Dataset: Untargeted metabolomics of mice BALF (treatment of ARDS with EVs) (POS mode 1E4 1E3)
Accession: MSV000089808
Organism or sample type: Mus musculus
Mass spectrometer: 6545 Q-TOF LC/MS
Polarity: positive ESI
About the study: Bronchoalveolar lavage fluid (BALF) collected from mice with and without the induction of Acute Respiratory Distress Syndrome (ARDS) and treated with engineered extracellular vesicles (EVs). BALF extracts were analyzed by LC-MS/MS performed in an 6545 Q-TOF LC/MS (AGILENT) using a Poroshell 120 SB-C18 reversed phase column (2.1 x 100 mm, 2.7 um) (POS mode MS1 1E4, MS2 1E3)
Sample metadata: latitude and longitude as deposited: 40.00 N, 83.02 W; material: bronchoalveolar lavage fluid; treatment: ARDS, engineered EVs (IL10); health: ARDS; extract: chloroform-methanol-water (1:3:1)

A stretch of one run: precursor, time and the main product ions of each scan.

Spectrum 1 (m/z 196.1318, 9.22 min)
| m/z | rel. int. |
|---|---|
| 196.130 | 100 |
| 189.041 | 81 |
| 69.071 | 75 |
| 84.045 | 56 |
| 145.959 | 47 |
| 84.959 | 46 |
| 121.001 | 42 |
| 148.968 | 28 |
| 132.898 | 27 |
| 178.933 | 23 |
| 133.911 | 23 |
| 111.990 | 17 |
| 82.944 | 16 |
| 149.015 | 11 |
| 69.102 | 4 |
| 189.083 | 3 |
| 189.104 | 3 |

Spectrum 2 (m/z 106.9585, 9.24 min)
| m/z | rel. int. |
|---|---|
| 77.018 | 100 |
| 106.958 | 84 |
| 74.931 | 36 |
| 97.958 | 34 |
| 89.016 | 22 |
| 105.013 | 14 |
| 56.965 | 11 |
| 59.008 | 6 |
| 56.973 | 4 |
| 89.060 | 4 |

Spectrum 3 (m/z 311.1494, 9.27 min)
| m/z | rel. int. |
|---|---|
| 311.152 | 100 |
| 278.958 | 14 |
| 278.978 | 7 |
| 279.028 | 7 |
| 278.872 | 6 |
| 247.952 | 5 |
| 293.028 | 4 |
| 153.052 | 4 |
| 278.926 | 3 |
| 228.137 | 3 |
| 246.913 | 2 |
| 293.152 | 2 |
| 261.005 | 1 |
| 242.870 | 1 |
| 292.938 | 1 |
| 279.136 | 1 |
| 292.991 | 1 |
| 299.319 | 1 |
| 295.363 | 1 |
| 292.844 | 1 |
| 262.036 | 1 |

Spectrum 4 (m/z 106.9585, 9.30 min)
| m/z | rel. int. |
|---|---|
| 74.931 | 100 |
| 106.956 | 50 |
| 77.019 | 46 |
| 89.019 | 27 |
| 88.953 | 14 |
| 90.946 | 13 |
| 62.982 | 10 |
| 97.959 | 6 |
| 84.959 | 5 |
| 62.041 | 5 |
| 61.027 | 4 |

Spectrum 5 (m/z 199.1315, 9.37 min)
| m/z | rel. int. |
|---|---|
| 199.130 | 100 |
| 166.958 | 26 |
| 85.064 | 26 |
| 98.986 | 17 |
| 84.959 | 16 |
| 139.972 | 15 |
| 181.054 | 15 |
| 102.943 | 13 |
| 134.893 | 11 |
| 150.965 | 11 |
| 100.076 | 10 |
| 137.036 | 3 |

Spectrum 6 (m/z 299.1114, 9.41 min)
| m/z | rel. int. |
|---|---|
| 299.110 | 100 |
| 213.072 | 99 |
| 159.076 | 30 |
| 137.069 | 25 |
| 174.971 | 24 |
| 230.944 | 23 |
| 195.054 | 22 |
| 220.884 | 21 |
| 204.985 | 20 |
| 114.056 | 20 |
| 205.145 | 19 |
| 248.917 | 18 |
| 253.119 | 17 |
| 253.071 | 14 |
| 207.928 | 13 |
| 170.107 | 12 |
| 229.072 | 12 |
| 250.870 | 11 |
| 234.936 | 8 |
| 199.064 | 8 |
| 262.966 | 6 |
| 248.952 | 4 |

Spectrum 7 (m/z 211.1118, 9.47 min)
| m/z | rel. int. |
|---|---|
| 84.959 | 100 |
| 178.959 | 36 |
| 128.918 | 32 |
| 147.040 | 29 |
| 211.113 | 27 |
| 127.007 | 18 |
| 131.016 | 17 |
| 190.939 | 16 |
| 175.017 | 15 |
| 166.162 | 13 |
| 168.197 | 9 |
| 192.937 | 7 |
| 146.959 | 7 |
| 88.905 | 6 |
| 178.985 | 5 |
| 127.025 | 4 |
| 80.949 | 3 |

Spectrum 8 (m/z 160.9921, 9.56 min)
| m/z | rel. int. |
|---|---|
| 160.992 | 100 |
| 129.007 | 46 |
| 130.003 | 8 |
| 85.013 | 8 |
| 141.900 | 7 |
| 114.989 | 5 |
| 143.107 | 5 |
| 105.031 | 5 |
| 116.962 | 5 |
| 131.008 | 3 |
| 128.969 | 2 |
| 126.948 | 2 |
| 116.999 | 2 |

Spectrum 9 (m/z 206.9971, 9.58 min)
| m/z | rel. int. |
|---|---|
| 160.991 | 100 |
| 156.977 | 26 |
| 129.021 | 24 |
| 84.960 | 23 |
| 170.958 | 19 |
| 125.961 | 16 |
| 140.987 | 15 |
| 148.040 | 14 |
| 72.937 | 13 |
| 179.910 | 12 |
| 133.066 | 12 |
| 109.100 | 11 |
| 181.975 | 9 |
| 124.987 | 9 |
| 189.088 | 9 |
| 188.932 | 8 |
| 117.002 | 8 |
| 59.047 | 7 |
| 70.981 | 7 |
| 188.997 | 6 |
| 176.976 | 5 |
| 73.065 | 5 |

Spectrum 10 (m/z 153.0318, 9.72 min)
| m/z | rel. int. |
|---|---|
| 153.031 | 100 |
| 120.979 | 34 |
| 88.952 | 25 |
| 121.004 | 23 |
| 135.024 | 11 |
| 122.968 | 10 |
| 121.044 | 7 |
| 134.943 | 6 |
| 120.932 | 6 |
| 139.063 | 5 |
| 93.036 | 5 |
| 74.930 | 3 |
| 80.064 | 2 |
| 151.037 | 2 |
| 116.983 | 2 |

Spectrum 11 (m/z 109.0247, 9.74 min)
| m/z | rel. int. |
|---|---|
| 109.024 | 100 |
| 79.014 | 24 |
| 76.927 | 14 |
| 92.985 | 3 |
| 67.054 | 3 |
| 90.978 | 3 |
| 68.980 | 3 |
| 70.981 | 3 |
| 81.068 | 1 |
| 77.091 | 1 |

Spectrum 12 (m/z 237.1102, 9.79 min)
| m/z | rel. int. |
|---|---|
| 237.111 | 100 |
| 218.938 | 45 |
| 84.958 | 44 |
| 172.943 | 36 |
| 188.944 | 35 |
| 190.943 | 35 |
| 172.984 | 33 |
| 160.979 | 32 |
| 218.999 | 31 |
| 147.019 | 22 |
| 204.918 | 21 |
| 71.014 | 18 |
| 132.995 | 14 |
| 160.899 | 13 |
| 175.038 | 11 |
| 190.847 | 10 |
| 175.053 | 10 |
| 204.893 | 10 |
| 130.886 | 9 |
| 219.775 | 6 |
| 191.004 | 5 |
| 71.030 | 4 |

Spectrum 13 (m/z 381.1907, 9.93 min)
| m/z | rel. int. |
|---|---|
| 381.189 | 100 |
| 267.126 | 70 |
| 209.084 | 37 |
| 293.174 | 34 |
| 79.054 | 28 |
| 123.041 | 24 |
| 293.135 | 22 |
| 197.072 | 17 |
| 179.105 | 17 |
| 363.945 | 16 |
| 125.019 | 16 |
| 335.138 | 15 |
| 237.110 | 15 |
| 139.078 | 14 |
| 206.126 | 14 |
| 135.042 | 13 |
| 193.120 | 13 |
| 335.157 | 13 |
| 267.092 | 13 |
| 90.990 | 12 |
| 263.124 | 12 |
| 305.986 | 12 |

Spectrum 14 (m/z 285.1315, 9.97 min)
| m/z | rel. int. |
|---|---|
| 285.132 | 100 |
| 147.117 | 12 |
| 179.015 | 11 |
| 209.118 | 11 |
| 254.066 | 10 |
| 193.069 | 10 |
| 207.069 | 9 |
| 234.946 | 9 |
| 57.072 | 9 |
| 146.960 | 9 |
| 248.954 | 7 |
| 223.059 | 6 |
| 196.988 | 6 |
| 84.956 | 5 |
| 230.873 | 5 |
| 108.995 | 5 |
| 81.021 | 5 |
| 232.000 | 5 |
| 253.066 | 4 |
| 225.096 | 4 |
| 218.964 | 3 |
| 220.860 | 3 |

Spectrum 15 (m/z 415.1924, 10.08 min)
| m/z | rel. int. |
|---|---|
| 392.189 | 100 |
| 370.177 | 68 |
| 233.072 | 63 |
| 189.043 | 34 |
| 259.086 | 33 |
| 348.158 | 30 |
| 277.097 | 28 |
| 348.661 | 23 |
| 145.016 | 21 |
| 392.696 | 21 |
| 326.141 | 13 |
| 303.113 | 12 |
| 304.124 | 12 |
| 229.109 | 11 |
| 289.897 | 11 |
| 338.216 | 11 |
| 405.690 | 10 |
| 82.979 | 10 |
| 375.188 | 10 |
| 316.867 | 8 |
| 133.084 | 8 |
| 370.675 | 7 |

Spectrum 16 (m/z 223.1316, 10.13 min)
| m/z | rel. int. |
|---|---|
| 191.105 | 100 |
| 105.034 | 31 |
| 84.959 | 22 |
| 74.928 | 21 |
| 190.906 | 21 |
| 207.031 | 20 |
| 60.079 | 19 |
| 132.998 | 19 |
| 145.066 | 16 |
| 159.080 | 12 |
| 191.011 | 8 |
| 136.936 | 8 |
| 183.902 | 7 |
| 177.210 | 6 |
| 190.941 | 5 |
| 187.202 | 4 |
| 210.922 | 4 |

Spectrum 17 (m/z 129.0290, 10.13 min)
| m/z | rel. int. |
|---|---|
| 97.005 | 100 |
| 83.009 | 45 |
| 84.960 | 41 |
| 56.942 | 29 |
| 76.999 | 25 |
| 85.016 | 20 |
| 75.003 | 13 |
| 85.975 | 12 |
| 95.012 | 7 |
| 79.013 | 6 |
| 109.028 | 6 |
| 72.937 | 5 |

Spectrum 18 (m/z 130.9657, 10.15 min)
| m/z | rel. int. |
|---|---|
| 84.961 | 100 |
| 130.965 | 55 |
| 102.945 | 3 |

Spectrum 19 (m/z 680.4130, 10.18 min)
| m/z | rel. int. |
|---|---|
| 680.409 | 100 |
| 676.578 | 14 |
| 675.898 | 7 |
| 670.589 | 7 |
| 653.285 | 7 |
| 658.970 | 7 |
| 678.528 | 7 |
| 673.438 | 7 |
| 677.628 | 7 |
| 663.516 | 7 |
| 671.695 | 7 |
| 674.328 | 7 |
| 625.583 | 6 |
| 536.638 | 6 |
| 636.039 | 5 |
| 678.331 | 5 |
| 670.290 | 5 |
| 677.687 | 5 |
| 678.268 | 4 |
| 654.764 | 3 |
| 659.342 | 3 |
| 662.395 | 3 |

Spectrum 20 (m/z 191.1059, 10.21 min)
| m/z | rel. int. |
|---|---|
| 191.105 | 100 |
| 131.109 | 4 |
| 101.058 | 3 |
| 172.972 | 3 |
| 165.920 | 3 |
| 144.976 | 2 |
| 181.948 | 2 |
| 173.980 | 2 |
| 134.954 | 2 |
| 173.006 | 1 |

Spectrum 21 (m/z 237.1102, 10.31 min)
| m/z | rel. int. |
|---|---|
| 237.110 | 100 |
| 90.986 | 63 |
| 191.020 | 58 |
| 192.940 | 57 |
| 57.031 | 55 |
| 191.968 | 39 |
| 190.940 | 38 |
| 218.940 | 37 |
| 168.987 | 27 |
| 128.074 | 27 |
| 172.940 | 22 |
| 198.049 | 20 |
| 190.954 | 17 |
| 99.083 | 16 |
| 204.899 | 11 |
| 220.063 | 9 |
| 190.977 | 6 |
| 57.059 | 3 |

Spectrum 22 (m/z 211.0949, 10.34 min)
| m/z | rel. int. |
|---|---|
| 149.059 | 100 |
| 197.886 | 74 |
| 192.938 | 67 |
| 80.947 | 58 |
| 91.056 | 49 |
| 105.034 | 48 |
| 179.105 | 47 |
| 193.082 | 39 |
| 68.982 | 38 |
| 160.943 | 38 |
| 178.960 | 38 |
| 211.092 | 34 |
| 152.931 | 32 |
| 161.025 | 28 |
| 174.882 | 26 |
| 160.978 | 25 |
| 98.972 | 21 |
| 166.937 | 20 |
| 84.958 | 20 |
| 179.955 | 17 |
| 119.049 | 14 |
| 197.027 | 13 |

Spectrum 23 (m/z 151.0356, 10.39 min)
| m/z | rel. int. |
|---|---|
| 103.015 | 100 |
| 133.027 | 45 |
| 86.960 | 36 |
| 88.998 | 35 |
| 116.959 | 29 |
| 73.004 | 20 |
| 101.962 | 20 |
| 112.923 | 18 |
| 121.011 | 17 |
| 58.954 | 16 |
| 119.007 | 16 |
| 107.049 | 11 |
| 109.064 | 10 |
| 94.898 | 9 |
| 122.973 | 9 |
| 101.015 | 8 |
| 84.962 | 6 |
| 149.043 | 6 |
| 126.965 | 5 |
| 104.955 | 5 |
| 90.981 | 5 |
| 75.001 | 4 |

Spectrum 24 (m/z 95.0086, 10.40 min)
| m/z | rel. int. |
|---|---|
| 95.009 | 100 |
| 92.992 | 15 |
| 76.997 | 3 |
| 93.011 | 2 |
| 75.000 | 1 |

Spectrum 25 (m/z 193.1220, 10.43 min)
| m/z | rel. int. |
|---|---|
| 150.129 | 100 |
| 84.959 | 87 |
| 147.914 | 87 |
| 131.006 | 84 |
| 91.053 | 64 |
| 156.926 | 63 |
| 114.989 | 62 |
| 116.933 | 58 |
| 93.068 | 49 |
| 127.002 | 41 |
| 160.975 | 39 |
| 128.962 | 37 |
| 52.940 | 29 |
| 84.974 | 24 |
| 154.968 | 23 |
| 118.962 | 21 |
| 102.992 | 19 |
| 150.056 | 18 |
| 169.026 | 17 |
| 90.982 | 16 |
| 161.015 | 11 |
| 175.000 | 10 |

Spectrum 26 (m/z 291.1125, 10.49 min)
| m/z | rel. int. |
|---|---|
| 245.106 | 100 |
| 201.081 | 69 |
| 157.056 | 55 |
| 113.027 | 25 |
| 210.152 | 21 |
| 82.063 | 18 |
| 218.096 | 15 |
| 233.067 | 12 |
| 209.047 | 11 |
| 111.011 | 9 |
| 213.916 | 9 |
| 178.112 | 9 |
| 84.960 | 8 |
| 291.111 | 8 |
| 111.046 | 8 |
| 118.144 | 8 |
| 240.887 | 6 |
| 257.900 | 6 |
| 110.059 | 5 |
| 255.251 | 5 |
| 129.056 | 5 |
| 133.087 | 4 |

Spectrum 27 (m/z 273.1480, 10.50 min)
| m/z | rel. int. |
|---|---|
| 273.149 | 100 |
| 227.061 | 24 |
| 114.035 | 16 |
| 159.077 | 12 |
| 95.050 | 11 |
| 214.914 | 11 |
| 209.044 | 10 |
| 186.918 | 6 |
| 130.949 | 5 |
| 99.045 | 5 |
| 113.055 | 5 |
| 209.110 | 5 |
| 174.066 | 4 |
| 164.889 | 4 |
| 196.891 | 4 |
| 84.960 | 4 |
| 162.937 | 3 |
| 174.089 | 3 |
| 229.135 | 2 |
| 120.883 | 2 |
| 95.081 | 1 |
| 251.005 | 1 |

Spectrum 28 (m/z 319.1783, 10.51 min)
| m/z | rel. int. |
|---|---|
| 247.144 | 100 |
| 255.156 | 92 |
| 319.179 | 49 |
| 246.149 | 40 |
| 237.143 | 33 |
| 110.061 | 31 |
| 310.172 | 17 |
| 302.094 | 15 |
| 83.048 | 13 |
| 57.070 | 12 |
| 296.169 | 11 |
| 271.270 | 11 |
| 199.180 | 10 |
| 168.996 | 10 |
| 268.892 | 10 |
| 207.951 | 9 |
| 84.959 | 9 |
| 252.959 | 9 |
| 256.095 | 9 |
| 262.903 | 9 |
| 302.019 | 8 |
| 185.036 | 8 |

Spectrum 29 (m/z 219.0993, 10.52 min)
| m/z | rel. int. |
|---|---|
| 168.991 | 100 |
| 154.976 | 75 |
| 149.062 | 67 |
| 140.983 | 48 |
| 140.071 | 43 |
| 133.909 | 39 |
| 107.092 | 34 |
| 140.998 | 11 |

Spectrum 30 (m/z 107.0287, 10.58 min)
| m/z | rel. int. |
|---|---|
| 107.029 | 100 |
| 89.018 | 11 |
| 75.001 | 9 |
| 74.930 | 8 |
| 77.967 | 6 |
| 97.958 | 3 |
| 77.019 | 1 |
| 77.001 | 1 |

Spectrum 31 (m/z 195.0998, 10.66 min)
| m/z | rel. int. |
|---|---|
| 84.959 | 100 |
| 148.956 | 25 |
| 98.985 | 23 |
| 163.041 | 17 |
| 151.042 | 16 |
| 76.927 | 13 |
| 147.019 | 12 |
| 130.962 | 11 |
| 176.947 | 11 |
| 177.035 | 4 |
| 133.049 | 4 |
| 84.994 | 3 |

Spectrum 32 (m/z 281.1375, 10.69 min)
| m/z | rel. int. |
|---|---|
| 281.137 | 100 |
| 230.909 | 48 |
| 177.025 | 46 |
| 216.940 | 45 |
| 212.947 | 40 |
| 100.092 | 37 |
| 84.960 | 35 |
| 193.083 | 29 |
| 117.067 | 26 |
| 263.128 | 24 |
| 193.121 | 23 |
| 121.062 | 21 |
| 219.137 | 19 |
| 163.041 | 19 |
| 126.090 | 17 |
| 157.099 | 16 |
| 248.986 | 16 |
| 230.954 | 15 |
| 209.074 | 15 |
| 204.916 | 15 |
| 149.129 | 15 |
| 226.958 | 14 |

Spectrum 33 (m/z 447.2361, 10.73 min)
| m/z | rel. int. |
|---|---|
| 447.236 | 100 |
| 404.357 | 14 |
| 395.209 | 8 |
| 443.377 | 8 |
| 429.188 | 7 |
| 439.250 | 7 |
| 438.246 | 6 |
| 414.805 | 4 |
| 415.946 | 4 |
| 400.833 | 4 |
| 415.798 | 4 |
| 415.105 | 4 |
| 428.510 | 3 |
| 347.170 | 3 |
| 419.221 | 3 |
| 414.912 | 3 |
| 371.919 | 3 |
| 401.223 | 2 |
| 428.822 | 2 |
| 429.855 | 2 |
| 203.078 | 2 |
| 401.013 | 2 |

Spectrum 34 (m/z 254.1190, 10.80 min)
| m/z | rel. int. |
|---|---|
| 254.119 | 100 |
| 186.965 | 28 |
| 210.929 | 20 |
| 221.939 | 18 |
| 152.110 | 18 |
| 84.963 | 7 |
| 55.054 | 4 |
| 170.145 | 2 |
| 187.014 | 2 |

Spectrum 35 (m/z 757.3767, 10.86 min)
| m/z | rel. int. |
|---|---|
| 757.385 | 100 |
| 97.064 | 16 |
| 95.086 | 15 |
| 105.071 | 11 |
| 123.081 | 11 |
| 81.035 | 11 |
| 83.049 | 10 |
| 142.079 | 9 |
| 93.072 | 8 |
| 221.117 | 8 |
| 219.138 | 7 |
| 121.103 | 7 |
| 193.127 | 7 |
| 744.022 | 6 |
| 725.717 | 6 |
| 343.208 | 6 |
| 67.055 | 6 |
| 495.294 | 6 |
| 71.047 | 6 |
| 282.173 | 5 |
| 121.063 | 5 |
| 127.073 | 5 |

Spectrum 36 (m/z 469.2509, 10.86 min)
| m/z | rel. int. |
|---|---|
| 469.251 | 100 |
| 461.265 | 5 |
| 89.060 | 3 |
| 417.240 | 2 |
| 433.187 | 1 |
| 423.071 | 1 |
| 251.177 | 1 |

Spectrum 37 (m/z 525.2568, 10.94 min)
| m/z | rel. int. |
|---|---|
| 502.255 | 100 |
| 502.755 | 35 |
| 480.237 | 19 |
| 233.068 | 11 |
| 277.098 | 9 |
| 480.743 | 7 |
| 458.221 | 6 |
| 458.727 | 4 |
| 503.254 | 3 |

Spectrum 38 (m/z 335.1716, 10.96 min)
| m/z | rel. int. |
|---|---|
| 289.136 | 100 |
| 277.094 | 37 |
| 262.125 | 37 |
| 89.059 | 27 |
| 284.142 | 27 |
| 240.116 | 25 |
| 245.105 | 24 |
| 123.037 | 20 |
| 73.062 | 19 |
| 133.083 | 19 |
| 284.928 | 18 |
| 278.143 | 18 |
| 275.094 | 15 |
| 198.941 | 14 |
| 145.017 | 14 |
| 263.138 | 13 |
| 250.104 | 12 |
| 303.009 | 10 |
| 249.116 | 10 |
| 189.044 | 8 |
| 322.129 | 8 |
| 201.077 | 8 |

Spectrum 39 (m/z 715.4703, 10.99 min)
| m/z | rel. int. |
|---|---|
| 715.475 | 100 |
| 713.841 | 11 |
| 710.311 | 11 |
| 712.186 | 7 |
| 710.895 | 7 |
| 706.585 | 6 |
| 693.835 | 6 |
| 713.080 | 6 |
| 675.666 | 6 |
| 703.663 | 6 |
| 712.050 | 6 |
| 616.207 | 6 |
| 694.399 | 6 |
| 675.395 | 6 |
| 706.481 | 6 |
| 712.737 | 6 |
| 628.410 | 6 |
| 711.485 | 6 |
| 708.912 | 6 |
| 670.103 | 6 |
| 710.713 | 6 |
| 692.716 | 6 |

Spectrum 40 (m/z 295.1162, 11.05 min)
| m/z | rel. int. |
|---|---|
| 244.978 | 100 |
| 233.012 | 82 |
| 186.994 | 59 |
| 57.071 | 54 |
| 111.078 | 53 |
| 156.893 | 52 |
| 177.088 | 45 |
| 244.952 | 36 |
| 231.051 | 32 |
| 249.094 | 17 |
| 230.976 | 10 |
| 267.124 | 10 |
| 83.045 | 9 |
| 230.289 | 8 |
| 233.060 | 6 |
| 111.117 | 3 |

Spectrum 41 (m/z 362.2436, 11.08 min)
| m/z | rel. int. |
|---|---|
| 362.242 | 100 |
| 352.742 | 49 |
| 352.239 | 38 |
| 343.234 | 25 |
| 343.306 | 20 |
| 353.239 | 15 |
| 343.731 | 14 |
| 335.226 | 14 |
| 240.155 | 14 |
| 342.005 | 6 |
| 209.166 | 6 |
| 193.009 | 5 |
| 343.758 | 5 |
| 117.138 | 5 |
| 288.707 | 4 |
| 344.231 | 4 |
| 271.152 | 4 |
| 272.127 | 4 |
| 344.303 | 4 |
| 109.075 | 3 |
| 344.251 | 3 |
| 326.272 | 3 |

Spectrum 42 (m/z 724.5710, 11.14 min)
| m/z | rel. int. |
|---|---|
| 724.570 | 100 |
| 679.512 | 71 |
| 680.519 | 10 |
| 721.276 | 7 |
| 697.292 | 7 |
| 649.439 | 7 |
| 685.961 | 7 |
| 720.714 | 7 |
| 543.939 | 7 |
| 674.352 | 7 |
| 647.761 | 7 |
| 695.065 | 7 |
| 705.439 | 7 |
| 710.368 | 7 |
| 722.218 | 6 |
| 722.862 | 6 |
| 622.700 | 4 |
| 193.123 | 3 |
| 125.057 | 3 |

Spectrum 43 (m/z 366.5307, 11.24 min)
| m/z | rel. int. |
|---|---|
| 351.063 | 100 |
| 335.041 | 85 |
| 306.176 | 72 |
| 335.014 | 60 |
| 170.087 | 57 |
| 348.944 | 54 |
| 344.090 | 52 |
| 293.139 | 40 |
| 357.864 | 40 |
| 333.902 | 34 |
| 339.911 | 28 |
| 175.051 | 26 |

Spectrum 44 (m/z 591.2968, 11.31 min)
| m/z | rel. int. |
|---|---|
| 591.297 | 100 |
| 568.294 | 22 |
| 568.798 | 7 |
| 587.792 | 1 |
| 589.253 | 1 |
| 569.288 | 1 |
| 564.552 | 1 |
| 546.278 | 1 |

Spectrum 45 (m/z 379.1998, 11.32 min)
| m/z | rel. int. |
|---|---|
| 379.199 | 100 |
| 337.175 | 4 |
| 111.044 | 4 |
| 366.138 | 4 |
| 249.121 | 4 |
| 89.059 | 3 |
| 87.042 | 3 |
| 73.064 | 3 |
| 259.101 | 3 |
| 278.106 | 3 |
| 366.153 | 3 |
| 233.068 | 3 |
| 240.111 | 2 |
| 333.159 | 2 |
| 206.085 | 2 |
| 326.150 | 1 |
| 350.669 | 1 |

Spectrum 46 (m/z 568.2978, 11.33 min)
| m/z | rel. int. |
|---|---|
| 568.298 | 100 |
| 545.767 | 3 |
| 561.672 | 2 |
| 545.279 | 2 |
| 538.328 | 1 |
| 538.830 | 1 |
| 546.270 | 1 |

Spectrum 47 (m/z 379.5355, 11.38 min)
| m/z | rel. int. |
|---|---|
| 89.060 | 100 |
| 306.154 | 37 |
| 262.123 | 34 |
| 240.114 | 34 |
| 277.093 | 34 |
| 218.101 | 26 |
| 278.096 | 25 |
| 365.150 | 23 |
| 321.120 | 23 |
| 364.859 | 21 |
| 132.055 | 21 |
| 262.987 | 20 |
| 288.078 | 17 |
| 196.083 | 16 |
| 161.065 | 15 |
| 234.066 | 13 |
| 233.070 | 13 |
| 365.195 | 12 |
| 303.116 | 12 |
| 177.115 | 11 |
| 133.088 | 11 |
| 73.027 | 9 |

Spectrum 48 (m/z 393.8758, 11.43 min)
| m/z | rel. int. |
|---|---|
| 393.875 | 100 |
| 89.058 | 7 |
| 379.198 | 6 |
| 133.087 | 4 |
| 67.016 | 4 |
| 350.687 | 3 |
| 218.099 | 3 |
| 177.110 | 3 |
| 197.083 | 2 |
| 379.864 | 2 |
| 233.073 | 2 |
| 241.112 | 2 |
| 240.110 | 2 |
| 337.174 | 2 |
| 73.064 | 1 |
| 166.089 | 1 |
| 304.109 | 1 |
| 215.057 | 1 |
| 231.049 | 1 |
| 67.053 | 1 |
| 223.145 | 1 |
| 129.036 | 1 |

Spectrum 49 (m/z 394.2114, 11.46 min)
| m/z | rel. int. |
|---|---|
| 394.211 | 100 |
| 89.060 | 11 |
| 233.069 | 7 |
| 133.087 | 7 |
| 67.015 | 6 |
| 262.126 | 5 |
| 379.194 | 4 |
| 144.078 | 3 |
| 189.042 | 3 |
| 349.852 | 3 |
| 177.113 | 3 |
| 73.068 | 2 |
| 87.042 | 2 |
| 306.158 | 2 |
| 284.134 | 2 |
| 321.120 | 2 |
| 240.108 | 1 |
| 218.095 | 1 |
| 111.043 | 1 |
| 131.908 | 1 |

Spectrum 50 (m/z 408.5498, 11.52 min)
| m/z | rel. int. |
|---|---|
| 89.061 | 100 |
| 393.875 | 35 |
| 394.213 | 20 |
| 240.108 | 18 |
| 144.079 | 16 |
| 233.069 | 14 |
| 358.095 | 14 |
| 231.025 | 13 |
| 262.127 | 12 |
| 365.153 | 11 |
| 133.088 | 11 |
| 210.112 | 10 |
| 218.097 | 10 |
| 303.108 | 9 |
| 90.063 | 9 |
| 131.086 | 7 |
| 330.950 | 7 |
| 117.090 | 7 |
| 275.079 | 7 |
| 173.081 | 7 |
| 135.101 | 7 |
| 196.087 | 6 |

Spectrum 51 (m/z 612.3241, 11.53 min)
| m/z | rel. int. |
|---|---|
| 612.324 | 100 |
| 590.307 | 2 |
| 603.308 | 2 |
| 609.801 | 1 |
| 608.756 | 1 |
| 574.144 | 1 |
| 580.322 | 1 |
| 580.503 | 1 |
| 582.339 | 1 |
| 591.801 | 1 |
| 247.147 | 1 |
| 590.350 | 1 |
| 582.853 | 1 |
| 83.050 | 1 |

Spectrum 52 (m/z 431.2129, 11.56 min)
| m/z | rel. int. |
|---|---|
| 431.213 | 100 |
| 415.878 | 18 |
| 416.209 | 3 |
| 410.069 | 3 |
| 423.281 | 2 |
| 415.193 | 2 |
| 394.928 | 1 |
| 398.865 | 1 |
| 394.828 | 1 |
| 429.409 | 1 |

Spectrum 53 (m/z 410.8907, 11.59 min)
| m/z | rel. int. |
|---|---|
| 410.890 | 100 |
| 111.045 | 35 |
| 89.059 | 20 |
| 243.115 | 12 |
| 199.091 | 10 |
| 195.121 | 9 |
| 351.183 | 8 |
| 195.057 | 6 |
| 131.025 | 6 |
| 133.080 | 5 |
| 253.100 | 5 |
| 175.059 | 5 |
| 265.101 | 5 |
| 325.190 | 4 |
| 219.075 | 3 |
| 346.969 | 3 |
| 188.096 | 3 |
| 89.080 | 2 |
| 177.112 | 2 |

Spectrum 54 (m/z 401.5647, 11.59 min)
| m/z | rel. int. |
|---|---|
| 89.059 | 100 |
| 152.059 | 45 |
| 131.059 | 45 |
| 174.071 | 28 |
| 133.086 | 24 |
| 64.007 | 14 |
| 196.090 | 13 |
| 188.096 | 12 |
| 102.044 | 12 |
| 71.052 | 12 |
| 218.097 | 12 |
| 86.018 | 10 |
| 102.067 | 9 |
| 240.107 | 9 |
| 177.113 | 8 |
| 122.066 | 8 |
| 78.030 | 7 |
| 117.048 | 7 |
| 328.164 | 6 |
| 130.042 | 6 |
| 234.075 | 5 |
| 393.206 | 5 |

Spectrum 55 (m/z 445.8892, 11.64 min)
| m/z | rel. int. |
|---|---|
| 415.880 | 100 |
| 233.071 | 95 |
| 277.098 | 65 |
| 430.886 | 61 |
| 416.214 | 48 |
| 145.017 | 42 |
| 189.046 | 34 |
| 431.222 | 29 |
| 321.121 | 27 |
| 430.845 | 21 |
| 303.109 | 19 |
| 175.055 | 18 |
| 365.151 | 14 |
| 371.856 | 13 |
| 401.193 | 11 |
| 370.171 | 11 |
| 259.083 | 10 |
| 215.053 | 10 |
| 341.945 | 9 |
| 441.749 | 9 |
| 430.486 | 9 |
| 132.059 | 9 |

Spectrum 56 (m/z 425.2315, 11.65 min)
| m/z | rel. int. |
|---|---|
| 425.230 | 100 |
| 177.079 | 7 |
| 111.040 | 6 |
| 263.120 | 6 |
| 89.060 | 6 |
| 127.078 | 6 |
| 133.085 | 5 |
| 175.054 | 5 |
| 413.870 | 5 |
| 195.062 | 5 |
| 409.873 | 4 |
| 281.217 | 3 |
| 393.228 | 3 |
| 365.178 | 3 |
| 131.026 | 2 |
| 90.063 | 2 |
| 219.076 | 2 |
| 199.088 | 2 |
| 395.203 | 2 |
| 124.991 | 2 |

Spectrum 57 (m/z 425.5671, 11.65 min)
| m/z | rel. int. |
|---|---|
| 111.043 | 100 |
| 221.112 | 57 |
| 89.058 | 42 |
| 395.870 | 40 |
| 147.042 | 24 |
| 131.026 | 22 |
| 396.882 | 13 |
| 149.013 | 12 |
| 365.404 | 9 |
| 217.084 | 8 |

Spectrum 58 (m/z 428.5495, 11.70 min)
| m/z | rel. int. |
|---|---|
| 254.140 | 100 |
| 422.206 | 74 |
| 408.918 | 66 |
| 412.772 | 53 |
| 89.059 | 49 |
| 307.164 | 41 |
| 251.112 | 38 |
| 395.183 | 31 |
| 378.993 | 22 |
| 404.711 | 19 |
| 411.022 | 15 |
| 402.672 | 15 |
| 423.406 | 13 |
| 377.891 | 12 |

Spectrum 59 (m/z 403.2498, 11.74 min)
| m/z | rel. int. |
|---|---|
| 403.249 | 100 |
| 221.137 | 5 |
| 265.167 | 5 |
| 155.100 | 4 |
| 243.151 | 4 |
| 177.110 | 4 |
| 133.086 | 3 |
| 199.123 | 2 |
| 102.068 | 2 |
| 80.055 | 2 |
| 89.060 | 2 |
| 359.148 | 2 |
| 280.179 | 2 |
| 398.777 | 1 |
| 117.087 | 1 |
| 287.177 | 1 |
| 343.188 | 1 |
| 200.157 | 1 |
| 388.900 | 1 |
| 401.410 | 1 |

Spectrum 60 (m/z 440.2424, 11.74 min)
| m/z | rel. int. |
|---|---|
| 440.241 | 100 |
| 111.042 | 15 |
| 89.062 | 10 |
| 199.095 | 5 |
| 221.142 | 4 |
| 265.107 | 4 |
| 134.087 | 4 |
| 177.111 | 3 |
| 175.056 | 3 |
| 436.223 | 3 |
| 195.060 | 3 |
| 133.080 | 2 |
| 244.109 | 2 |
| 144.076 | 2 |
| 133.058 | 1 |
| 226.178 | 1 |
| 189.037 | 1 |

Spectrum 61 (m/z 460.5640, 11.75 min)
| m/z | rel. int. |
|---|---|
| 445.230 | 100 |
| 233.069 | 39 |
| 277.097 | 24 |
| 189.042 | 23 |
| 401.200 | 18 |
| 145.016 | 16 |
| 445.899 | 15 |
| 415.888 | 14 |
| 259.086 | 12 |
| 430.886 | 11 |
| 431.212 | 9 |
| 401.231 | 9 |
| 190.090 | 7 |
| 303.109 | 6 |
| 386.859 | 6 |
| 424.883 | 6 |
| 243.044 | 6 |
| 438.904 | 6 |
| 195.115 | 5 |
| 234.075 | 5 |
| 397.065 | 5 |
| 223.126 | 5 |

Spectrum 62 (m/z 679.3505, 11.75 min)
| m/z | rel. int. |
|---|---|
| 679.351 | 100 |
| 656.351 | 17 |
| 656.843 | 6 |
| 677.406 | 2 |
| 676.170 | 2 |
| 657.341 | 2 |
| 581.301 | 1 |
| 577.229 | 1 |
| 647.854 | 1 |
| 656.450 | 1 |
| 669.354 | 1 |

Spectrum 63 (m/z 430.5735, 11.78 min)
| m/z | rel. int. |
|---|---|
| 89.060 | 100 |
| 133.087 | 64 |
| 196.087 | 31 |
| 174.072 | 30 |
| 67.016 | 24 |
| 130.047 | 21 |
| 102.045 | 19 |
| 80.056 | 18 |
| 73.028 | 18 |
| 177.112 | 14 |
| 131.063 | 13 |
| 64.006 | 11 |
| 175.086 | 10 |
| 152.060 | 10 |
| 102.066 | 9 |
| 73.064 | 9 |
| 307.155 | 9 |
| 86.019 | 8 |
| 358.172 | 8 |
| 284.139 | 7 |
| 336.672 | 6 |
| 112.989 | 6 |
